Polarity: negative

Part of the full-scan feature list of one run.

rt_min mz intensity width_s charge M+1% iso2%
0.71 288.930 7.6e2 5 - - -
0.71 402.910 5.9e2 4 1 29 32
0.71 500.911 4.4e2 4 - - -
0.71 502.911 3.2e2 3 - - -
0.71 501.912 2.8e2 4 - - -
0.71 418.886 2.3e2 4 - - -
0.72 516.887 5.3e2 4 1 46 57
0.72 174.952 4.4e2 5 - - -
0.72 532.865 2.9e2 4 1 43 47
0.72 386.932 2.7e2 3 - - -
0.72 630.866 2.6e2 4 1 61 76
0.72 304.909 2.2e2 4 - - -
0.72 388.932 1.4e2 3 - - -
0.72 746.840 1.4e2 2 - - -
0.72 616.887 1.3e2 3 1 55 -
0.72 614.889 1.2e2 3 - - -
0.72 130.969 1.1e2 3 - - -
0.72 744.843 1.1e2 3 - - -
0.72 504.900 1.1e2 3 - - -
0.72 745.840 1.0e2 3 - - -
0.72 874.802 1.0e2 2 1 80 109
0.72 890.779 8.5e1 3 - - -
0.72 115.987 7.9e1 5 - - -
0.72 763.817 7.9e1 2 - - -
0.72 146.958 7.7e1 4 - - -
0.72 116.984 7.6e1 3 - - -
0.72 1006.764 6.0e1 3 - - -
0.72 861.817 6.0e1 2 - - -
0.72 729.866 5.7e1 4 - - -
0.73 646.841 2.1e2 3 1 57 64
0.73 760.823 1.5e2 3 1 72 -
0.73 290.932 1.4e2 4 - - -
0.73 387.934 1.3e2 4 - - -
0.73 615.888 1.1e2 3 - - -
0.73 662.823 9.9e1 3 - - -
0.73 634.861 7.8e1 5 - - -
0.73 778.796 7.3e1 2 - - -
0.73 990.775 7.1e1 3 1 79 -
0.73 244.953 6.6e1 3 - - -
0.73 859.824 6.6e1 4 - - -
